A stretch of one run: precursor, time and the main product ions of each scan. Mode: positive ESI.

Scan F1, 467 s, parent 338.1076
# mass,I(rel)
98.9771,100
116.9854,36
121.1011,18
145.1040,34
158.9970,98
159.1180,31
177.0085,64
338.1092,92

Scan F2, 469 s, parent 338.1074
# mass,I(rel)
95.0876,14
98.9767,75
105.0722,13
116.9857,45
131.0853,19
133.1014,15
134.9968,23
145.0972,15
153.0041,12
158.9967,100
159.1174,17
173.1322,13
177.0061,73
219.0196,12
338.1106,77

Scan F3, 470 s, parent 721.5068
# mass,I(rel)
89.0617,1
95.0882,1
133.0893,1
135.1182,1
144.0765,1
184.0719,1
270.3173,1
337.1068,1
355.2818,1
407.0563,1
718.4125,1
718.4827,2
719.4438,2
719.4883,2
721.5071,100

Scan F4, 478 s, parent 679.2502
# mass,I(rel)
133.0869,3
289.2490,3
337.1042,44
338.1071,9
365.1353,100
366.1388,22
367.1396,3
677.4799,58

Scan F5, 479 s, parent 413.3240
# mass,I(rel)
119.0867,2
121.1027,1
133.1019,1
145.1000,1
157.1019,2
174.0723,1
175.1101,2
185.1346,1
187.1432,1
211.1468,1
215.1451,1
331.2135,2
411.3091,2
411.3620,11
411.4707,1
413.3235,100

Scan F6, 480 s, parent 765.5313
# mass,I(rel)
133.0838,1
184.0735,1
337.1021,1
365.1352,1
411.3670,2
449.3018,31
450.2536,1
450.3047,8
451.2649,2
451.3127,2
762.4703,1
763.4716,1
763.5121,1
765.5320,100

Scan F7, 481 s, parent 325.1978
# mass,I(rel)
95.0859,33
136.9978,15
186.2205,93
187.2235,24
323.1822,19
325.1973,100

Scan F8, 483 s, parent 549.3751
# mass,I(rel)
105.0336,1
115.0748,1
155.0646,1
233.0758,2
313.2740,1
337.1019,7
338.1085,1
546.3304,1
546.4056,20
547.3591,8
547.4098,7
549.3751,100

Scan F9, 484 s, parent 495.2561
# mass,I(rel)
81.0695,2
89.0599,3
133.0874,4
139.0753,3
177.1132,2
261.1093,2
283.1731,3
383.1306,5
385.1414,2
439.1932,25
440.1971,7
492.3409,4
492.5483,2
493.2333,3
493.3313,92
495.2563,100

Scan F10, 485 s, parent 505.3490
# mass,I(rel)
127.0375,1
337.1616,2
377.1914,2
501.3741,1
502.3788,26
503.3823,12
505.3495,100

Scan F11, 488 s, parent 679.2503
# mass,I(rel)
158.0825,3
184.0729,4
337.1034,52
338.1075,13
365.1346,100
366.1393,20
367.1413,4
514.4094,6
677.2421,2
677.4791,10

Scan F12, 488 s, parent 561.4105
# mass,I(rel)
87.0439,10
117.0912,33
157.1217,10
167.0367,8
175.1313,19
211.0250,6
233.1750,7
249.1501,5
257.0301,7
261.1126,6
261.1458,6
307.2608,5
325.1932,8
558.4485,5
559.2683,8
559.3779,84
559.4142,100

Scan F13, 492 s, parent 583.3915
# mass,I(rel)
87.0473,1
89.0615,2
117.0898,3
157.1015,1
162.9762,1
163.0737,1
171.1012,1
180.9895,3
227.1257,1
235.0017,1
262.9966,3
263.9958,3
267.1569,2
277.0716,2
319.0595,1
323.0765,1
389.2516,2
447.2929,2
483.3653,1
505.3362,2
558.0157,2
563.3713,2
580.3919,3
580.8820,1
581.4083,2
583.3926,100

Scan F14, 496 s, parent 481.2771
# mass,I(rel)
138.0926,7
219.0032,4
423.3196,4
425.2149,9
426.2149,4
443.3559,4
478.3431,5
479.2595,5
479.3318,9
481.2755,100

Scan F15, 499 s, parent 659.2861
# mass,I(rel)
151.0758,1
337.1066,1
582.2467,1
583.2440,2
601.2961,2
639.3169,2
640.3113,1
656.4479,2
657.4520,12
659.2863,100

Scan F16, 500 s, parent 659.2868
# mass,I(rel)
583.2487,4
639.3023,2
656.4671,2
657.4559,23
659.2861,100

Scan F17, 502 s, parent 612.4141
# mass,I(rel)
99.0082,2
117.0925,2
155.0684,1
157.1024,1
175.1324,3
179.0699,2
180.9892,4
209.0586,2
255.1549,1
265.1209,2
269.1365,4
283.2608,3
315.0964,5
317.1702,1
331.0956,1
389.1699,2
389.2565,1
409.1268,1
417.2381,1
447.2928,1
561.2454,2
563.3707,2
609.3320,5
609.4081,3
609.9124,2
610.3266,1
610.4003,1
612.4148,100

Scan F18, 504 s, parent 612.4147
# mass,I(rel)
99.0095,2
117.0905,3
175.1318,2
179.0682,1
180.9894,4
209.0567,1
233.1751,1
259.0317,2
267.1563,1
269.1335,2
283.2621,2
315.0966,2
317.1706,1
331.0896,1
389.1718,2
389.2479,1
409.1269,2
447.2942,3
505.3366,1
515.2286,1
543.2327,1
561.2428,2
563.3687,1
609.3214,3
609.4105,3
610.3345,2
610.4040,1
612.4142,100

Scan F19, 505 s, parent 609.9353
# mass,I(rel)
117.0914,98
121.0684,34
133.0844,36
155.0679,32
157.1004,30
175.1319,66
180.9886,77
199.0006,45
209.0551,40
215.1298,77
216.1373,31
233.1707,82
255.1522,40
267.1571,30
291.2195,41
313.1947,85
331.2036,43
389.2510,100
447.2897,71
505.3349,54
563.3741,55
606.3954,83
606.4507,30
606.8880,54
607.2955,32
607.3353,36
607.4092,90
608.4115,44

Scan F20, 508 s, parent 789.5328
# mass,I(rel)
133.0879,1
184.0730,20
185.0746,1
309.2774,5
310.2497,1
310.2844,3
311.2925,1
337.1032,3
365.1373,3
445.2302,3
475.2865,1
475.3245,2
477.3232,1
551.3151,2
603.5357,1
605.5496,2
606.5554,1
785.1258,1
785.5011,1
786.5478,1
787.4722,2
787.5317,3
787.9431,1
789.5322,100

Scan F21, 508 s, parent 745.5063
# mass,I(rel)
184.0742,4
309.2783,2
310.2804,3
311.2804,1
337.0983,1
411.3677,1
429.3732,1
603.5303,1
742.4921,1
743.3993,1
743.4778,1
743.9072,1
745.5054,100

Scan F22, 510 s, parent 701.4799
# mass,I(rel)
124.0819,1
163.0741,1
184.0734,3
309.2803,1
310.2787,2
311.2823,1
339.2896,2
365.1357,2
439.3741,1
597.3623,1
698.4074,1
699.4041,1
699.4484,1
701.4799,100

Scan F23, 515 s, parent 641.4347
# mass,I(rel)
115.0752,1
117.0912,3
157.1053,1
157.1205,1
175.1327,3
227.1302,1
233.1725,1
255.1541,1
297.2793,3
298.2865,1
305.1564,2
313.1914,1
325.1984,8
326.1991,2
337.1049,9
338.1109,2
389.2565,2
390.2521,1
447.2913,2
487.3226,1
505.3377,2
506.3329,1
563.3737,1
621.4308,1
638.4269,1
638.9182,2
639.4126,1
641.4345,100

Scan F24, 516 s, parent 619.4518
# mass,I(rel)
117.0915,3
125.9914,3
269.9387,2
287.9476,2
289.9420,4
291.9351,2
311.9447,2
329.9551,3
331.9529,8
333.9470,2
351.9573,8
353.9541,4
373.9623,3
391.9724,2
393.9696,16
395.9628,3
413.9756,12
415.9703,12
455.9860,14
457.9820,5
475.9929,20
477.9879,36
478.9870,3
540.0043,100
541.0070,8
558.0154,31
559.0165,2
602.0211,2

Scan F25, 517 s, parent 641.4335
# mass,I(rel)
81.0337,1
117.0917,2
157.1036,1
175.1329,1
177.1184,1
233.1742,1
255.1545,1
297.2775,1
303.1381,1
305.1561,1
313.2001,1
325.1971,8
326.1961,1
331.2105,1
337.1023,5
338.1117,1
371.2407,1
389.2512,2
447.2926,2
505.3323,1
563.3755,2
621.4327,1
638.4262,1
638.9220,1
639.3802,1
639.4247,1
639.4698,1
641.4356,100

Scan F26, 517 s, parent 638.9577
# mass,I(rel)
81.0327,9
115.0764,14
117.0914,50
157.1041,13
157.1218,17
175.1322,43
186.1258,13
233.1731,27
255.1534,9
291.2108,9
297.2743,10
303.1380,15
305.1612,9
313.1932,20
325.1981,100
326.1987,11
331.2100,13
337.1038,68
371.2399,16
389.2500,35
429.2905,11
447.2932,25
448.2952,10
505.3356,17
563.3757,18
621.4156,18
635.4468,18
637.4004,14

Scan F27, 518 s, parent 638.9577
# mass,I(rel)
81.0324,13
99.0812,13
115.0748,13
117.0925,68
157.1035,36
157.1225,21
175.1324,63
186.1226,18
233.1784,24
303.1392,14
313.1973,25
325.1981,100
326.2025,13
331.2064,15
337.1043,73
338.1057,18
389.2511,38
429.2829,11
447.2928,51
448.2991,12
505.3261,36
563.3765,22
564.3890,13
621.4205,22
622.4098,14
635.4083,19
635.4485,16
637.4269,12

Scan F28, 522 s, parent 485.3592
# mass,I(rel)
482.5671,5
483.3412,7
485.3618,100

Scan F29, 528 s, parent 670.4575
# mass,I(rel)
99.0838,1
117.0918,4
157.1036,1
175.1333,4
186.1227,1
233.1754,1
313.2025,1
325.2004,2
331.2090,1
365.1348,2
366.1384,1
371.2419,1
389.2509,3
447.2913,3
448.3033,1
503.3220,1
505.3354,2
506.3382,1
563.3739,2
564.3817,1
621.4203,1
667.3763,1
667.4532,1
667.5095,2
668.4530,1
668.5015,2
670.4582,100

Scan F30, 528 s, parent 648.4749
# mass,I(rel)
87.0465,3
115.0760,2
117.0919,6
157.1216,2
175.1344,4
184.0730,12
337.1047,100
338.1080,14

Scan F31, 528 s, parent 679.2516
# mass,I(rel)
337.1048,49
338.1085,7
339.1095,2
365.1356,100
366.1394,22
367.1449,3
677.4417,2

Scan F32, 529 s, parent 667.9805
# mass,I(rel)
81.0335,19
99.0802,18
108.0871,15
115.0764,16
117.0908,100
157.1024,40
175.1341,54
186.1262,32
215.1466,13
233.1729,33
313.2007,36
325.1961,25
331.2071,14
365.1348,33
366.1364,14
371.2374,13
389.2514,68
447.2931,62
448.3003,13
503.3181,13
505.3333,34
506.3353,19
563.3715,34
621.4193,40
622.4303,16
664.4564,15
665.4291,34
665.4897,28

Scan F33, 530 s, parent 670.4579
# mass,I(rel)
117.0916,3
157.1019,1
157.1238,1
175.1323,2
186.1242,1
233.1756,1
313.1983,1
325.2007,1
331.2091,1
365.1373,2
389.2502,3
407.2032,2
447.2912,2
448.2965,1
503.3190,1
505.3358,3
506.3398,1
561.3673,1
563.3760,2
621.4114,1
622.4158,1
667.4512,1
667.5121,1
668.4667,1
670.4580,100

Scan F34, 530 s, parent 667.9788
# mass,I(rel)
99.0822,25
115.0756,23
117.0923,100
157.1035,21
157.1211,20
175.1327,58
186.1238,31
233.1745,36
234.1828,13
291.2191,16
313.1973,14
325.1986,22
331.2074,29
365.1370,52
366.1382,12
371.2401,21
389.2491,43
407.2066,13
447.2908,49
448.2975,18
505.3327,39
506.3343,25
563.3775,45
564.3788,12
621.4198,33
665.4167,14
665.4926,23
666.4520,15

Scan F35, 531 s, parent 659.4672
# mass,I(rel)
87.0459,14
99.0821,25
108.0881,10
115.0772,24
117.0914,100
157.1051,26
157.1208,26
175.1326,58
186.1253,10
233.1757,38
255.1588,13
313.1985,28
331.2087,27
371.2383,20
389.2512,62
390.2538,16
429.2811,12
447.2935,60
448.2935,20
503.3214,19
505.3346,51
506.3407,15
563.3790,41
564.3819,15
619.4055,9
621.4180,33
622.4237,13
657.4883,22

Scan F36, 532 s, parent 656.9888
# mass,I(rel)
99.0821,16
108.0875,18
115.0762,65
117.0918,100
157.1046,23
157.1196,22
175.1331,65
233.1751,35
255.1591,18
305.1556,16
313.1974,30
331.2091,26
338.1057,16
371.2380,19
387.2373,15
389.2502,69
390.2543,13
445.2764,16
447.2927,55
448.2940,13
505.3347,57
563.3768,60
564.3807,14
621.4202,43
622.4250,13
654.4915,29
655.4382,15
655.4842,17

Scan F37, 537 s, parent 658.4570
# mass,I(rel)
97.0657,20
99.0811,7
115.0760,100
117.0918,13
156.0942,14
175.1334,12
185.1155,8
227.1291,7
231.1572,10
271.1898,7
277.0716,8
289.2003,7
305.1549,12
311.1838,19
329.1933,12
369.2267,7
387.1873,7
387.2349,25
388.2351,9
445.2764,18
503.3238,16
505.3346,7
561.3593,14
621.4125,7
655.4332,64
655.9320,44
656.4371,25
656.9266,8

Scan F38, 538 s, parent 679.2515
# mass,I(rel)
99.0826,2
115.0755,2
117.0914,5
175.1315,3
337.1043,46
338.1087,11
365.1345,100
366.1387,19
367.1403,4
677.3849,2
677.4460,2

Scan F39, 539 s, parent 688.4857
# mass,I(rel)
99.0830,21
108.0867,16
115.0746,13
117.0919,83
157.1027,27
157.1222,23
175.1328,53
186.1216,16
233.1743,37
255.1543,12
313.1960,18
331.2100,23
371.2414,20
389.2510,49
390.2535,12
423.1967,12
447.2891,50
479.2646,12
497.2740,17
505.3331,56
563.3763,42
564.3876,13
621.4145,24
622.4188,14
679.4603,28
685.4955,17
686.4485,100
686.9528,84

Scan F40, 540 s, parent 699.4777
# mass,I(rel)
81.0331,1
99.0811,1
117.0910,3
157.1039,1
175.1325,2
176.1380,1
184.0712,1
186.1233,1
233.1720,1
291.2136,1
311.2935,2
313.2011,1
331.2152,1
339.2848,1
371.2413,1
389.2502,3
429.2807,1
447.2893,2
505.3355,2
563.3787,2
564.3796,1
621.4185,1
622.4238,1
679.4596,1
680.4555,1
696.4406,1
697.4684,1
699.4760,100

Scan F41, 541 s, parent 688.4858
# mass,I(rel)
81.0326,10
87.0456,10
99.0813,11
108.0871,11
115.0760,19
117.0915,100
118.0933,10
157.1209,26
175.1330,67
186.1237,16
233.1733,26
313.1980,23
314.2030,12
331.2101,19
371.2402,11
389.2501,48
447.2907,51
448.2963,15
505.3370,51
506.3376,8
563.3760,39
564.3794,12
621.4161,36
622.4242,11
679.4547,28
680.4631,15
686.4531,47
686.9521,41

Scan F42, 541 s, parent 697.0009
# mass,I(rel)
115.0767,10
117.0922,100
157.1043,34
175.1313,68
186.1236,36
215.1485,12
233.1734,34
255.1560,11
291.2166,13
313.2000,18
331.2082,18
371.2358,16
389.2511,60
390.2519,19
429.2837,11
445.2843,16
447.2914,64
505.3376,53
506.3399,18
563.3734,55
564.3764,11
621.4209,49
622.4197,16
679.4599,33
680.4601,17
693.4557,20
694.4470,15
695.4724,33

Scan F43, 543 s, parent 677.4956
# mass,I(rel)
87.0458,5
99.0813,4
108.0862,10
115.0756,6
117.0910,12
137.1074,3
157.1214,8
166.1272,2
175.1328,10
233.1741,4
337.1046,45
338.1086,6
365.1351,100
366.1393,18
675.4624,2

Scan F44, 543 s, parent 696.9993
# mass,I(rel)
87.0446,14
99.0802,17
115.0769,37
117.0904,100
157.1042,47
175.1325,96
186.1223,55
215.1445,15
233.1730,42
291.2137,16
313.1981,30
331.2077,39
389.2491,51
390.2510,15
447.2897,63
448.3000,21
505.3359,84
506.3466,30
563.3731,62
564.3818,15
621.4164,49
622.4204,29
679.4611,35
680.4609,21
693.3950,21
693.4520,88
694.4565,56
695.4622,33

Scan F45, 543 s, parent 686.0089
# mass,I(rel)
99.0819,25
108.0865,18
115.0751,35
117.0910,100
157.1212,37
175.1330,81
176.1350,14
186.1244,24
227.1256,12
233.1748,33
255.1582,12
291.2181,13
313.1969,35
331.2092,26
371.2415,27
389.2507,72
390.2528,13
445.2775,13
447.2902,93
448.2944,16
487.3231,11
503.3170,12
505.3343,73
506.3395,13
563.3737,49
621.4155,51
622.4231,12
679.4586,34

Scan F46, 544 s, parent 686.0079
# mass,I(rel)
81.0333,12
87.0461,14
99.0813,29
108.0873,17
115.0758,84
117.0910,100
157.1031,31
157.1207,35
175.1329,58
233.1757,38
313.1989,29
329.1976,13
331.2078,22
371.2430,14
387.2345,16
389.2498,57
390.2500,13
445.2773,19
447.2925,62
448.2953,17
503.3158,20
505.3369,64
561.3611,16
563.3746,52
564.3784,13
621.4204,39
679.4584,39
680.4637,13

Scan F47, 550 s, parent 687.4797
# mass,I(rel)
97.0660,6
115.0758,25
116.0794,2
117.0901,11
156.0947,4
173.1150,4
175.1331,3
185.1137,3
231.1619,4
311.1833,3
329.1910,5
369.2245,3
387.2357,11
389.2500,4
445.2795,6
447.2867,6
503.3148,4
561.3599,4
619.4010,4
621.4058,3
661.4495,6
661.9380,4
679.4660,3
684.4534,100
684.8824,5
684.9562,94
685.4559,46
685.9576,13

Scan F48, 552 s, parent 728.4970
# mass,I(rel)
99.0809,1
117.0920,4
157.1041,3
175.1323,3
184.0716,2
186.1246,2
215.1471,1
233.1754,1
244.1669,1
255.1546,1
313.1983,1
331.2065,1
371.2377,1
389.2498,4
390.2521,1
447.2922,3
448.2957,1
505.3367,3
506.3404,1
545.3654,1
563.3742,2
564.3816,1
621.4156,2
679.4543,2
724.9668,4
725.4773,3
725.9748,1
728.4986,100

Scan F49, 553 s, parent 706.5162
# mass,I(rel)
79.0668,4
87.0451,15
99.0808,11
101.0961,3
108.0871,24
115.0757,13
117.0917,37
118.0957,3
137.1070,7
157.1223,16
159.1374,3
166.1264,7
175.1333,26
176.1364,3
184.0750,3
233.1748,11
291.2172,2
309.2280,3
365.1346,100
366.1395,20
367.1375,2
651.3357,5
702.9543,15
703.4576,16
703.5228,7
703.9576,7
704.4576,3
704.5333,4

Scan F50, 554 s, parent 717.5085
# mass,I(rel)
81.0322,13
99.0816,23
108.0869,15
115.0761,31
117.0916,100
157.1048,24
157.1216,28
175.1327,70
184.0722,15
186.1229,21
233.1739,31
255.1552,14
313.1981,28
331.2090,31
371.2403,18
389.2489,55
390.2538,13
447.2919,85
448.2955,17
505.3341,69
506.3377,16
561.3605,15
563.3754,51
564.3795,15
621.4180,36
622.4212,13
679.4583,34
680.4661,12

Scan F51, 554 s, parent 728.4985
# mass,I(rel)
81.0318,1
99.0816,1
115.0754,1
117.0910,3
157.1040,2
175.1326,3
184.0736,1
186.1243,2
233.1736,1
313.1979,1
331.2089,1
371.2412,1
389.2498,3
445.2792,1
447.2906,3
448.2943,1
505.3349,3
506.3388,1
561.3574,1
563.3743,3
621.4176,2
622.4224,1
679.4597,2
680.4630,1
724.9677,2
725.4692,1
725.9741,1
728.4984,100

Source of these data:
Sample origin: Homo sapiens
Instrument: maXis
Preparation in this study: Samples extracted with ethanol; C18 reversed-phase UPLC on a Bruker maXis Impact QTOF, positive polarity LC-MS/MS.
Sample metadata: material: oral cavity swab; method: C18 RP-UPLC maXis Impact positive mode; clinical group: healthy late preterm infant
Tags: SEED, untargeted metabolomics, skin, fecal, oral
